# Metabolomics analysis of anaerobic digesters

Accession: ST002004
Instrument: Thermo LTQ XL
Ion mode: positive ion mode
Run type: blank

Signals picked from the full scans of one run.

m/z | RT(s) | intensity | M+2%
60.044 | 1449 | 3.2e5 | -
370.295 | 1449 | 1.2e4 | -
164.129 | 1449 | 6.3e3 | -
466.622 | 1449 | 5.9e3 | -
79.989 | 1449 | 3.3e5 | -
224.128 | 1449 | 7.4e3 | -
286.098 | 1449 | 5.7e3 | -
164.092 | 1449 | 5.3e3 | -
406.202 | 1450 | 9.7e3 | -
325.073 | 1451 | 2.0e4 | -
120.966 | 1451 | 8.0e3 | -
124.086 | 1452 | 1.1e4 | -
123.091 | 1453 | 1.6e5 | -
286.120 | 1453 | 1.9e4 | -
268.097 | 1453 | 1.7e4 | -
286.106 | 1453 | 1.6e4 | -
164.123 | 1453 | 9.8e3 | -
269.100 | 1453 | 6.7e3 | -
164.106 | 1454 | 6.8e4 | -
166.115 | 1454 | 1.1e4 | -
146.099 | 1454 | 7.6e3 | -
195.122 | 1454 | 7.5e3 | -
61.047 | 1455 | 6.9e3 | -
222.163 | 1457 | 5.6e3 | -
79.989 | 1458 | 2.7e5 | -
118.086 | 1458 | 1.0e5 | -
81.044 | 1458 | 1.0e4 | -
286.124 | 1458 | 8.0e3 | -
60.057 | 1458 | 6.7e3 | -
88.075 | 1459 | 2.1e5 | -
164.124 | 1459 | 5.3e3 | -
274.274 | 1460 | 5.6e3 | -
164.090 | 1460 | 5.3e3 | -
325.072 | 1461 | 1.6e4 | -
146.093 | 1461 | 1.5e4 | -
193.143 | 1461 | 7.8e3 | -
82.970 | 1461 | 5.9e3 | -
165.109 | 1462 | 2.3e5 | -
164.120 | 1462 | 1.1e4 | -
164.140 | 1462 | 9.8e3 | -
104.107 | 1462 | 8.2e3 | -
610.177 | 1463 | 5.7e3 | -
164.120 | 1464 | 9.4e3 | -
195.087 | 1464 | 5.7e3 | -
468.388 | 1465 | 6.9e3 | -
81.987 | 1466 | 1.7e4 | -
286.106 | 1466 | 1.6e4 | -
82.052 | 1466 | 6.7e3 | -
172.152 | 1467 | 1.0e4 | -
289.113 | 1467 | 7.7e3 | -
274.274 | 1467 | 7.2e3 | -
95.024 | 1467 | 5.9e3 | -
164.123 | 1469 | 6.1e3 | -
288.117 | 1470 | 1.2e4 | -
164.126 | 1470 | 7.3e3 | -
408.368 | 1470 | 6.1e3 | -
95.060 | 1470 | 5.3e3 | -
286.099 | 1473 | 8.9e3 | -
82.052 | 1473 | 6.3e3 | -
286.108 | 1474 | 1.8e4 | -
88.075 | 1475 | 2.0e5 | -
164.104 | 1475 | 2.0e4 | -
59.062 | 1475 | 5.4e3 | -
164.116 | 1476 | 1.8e4 | -
124.087 | 1476 | 1.1e4 | -
60.044 | 1478 | 2.9e5 | -
146.094 | 1478 | 6.4e3 | -
79.989 | 1479 | 3.1e5 | -
164.107 | 1479 | 5.2e4 | -
88.075 | 1481 | 2.1e5 | -
610.177 | 1481 | 6.1e3 | -
286.102 | 1482 | 6.0e3 | -
452.394 | 1482 | 5.8e3 | -
114.893 | 1483 | 6.7e3 | -
79.989 | 1484 | 3.3e5 | -
268.097 | 1484 | 1.7e4 | -
79.989 | 1486 | 3.3e5 | -
346.163 | 1486 | 5.4e3 | -
124.095 | 1486 | 5.3e3 | -
468.389 | 1488 | 6.1e3 | -
64.015 | 1489 | 9.6e4 | -
79.989 | 1490 | 2.8e5 | -
286.098 | 1490 | 6.6e3 | -
114.892 | 1491 | 1.2e4 | -
286.108 | 1492 | 1.2e4 | -
88.075 | 1493 | 2.4e5 | -
274.273 | 1494 | 5.9e3 | -
251.185 | 1494 | 5.3e3 | -
64.015 | 1495 | 1.1e5 | -
146.094 | 1495 | 9.1e3 | -
104.992 | 1496 | 4.7e4 | -
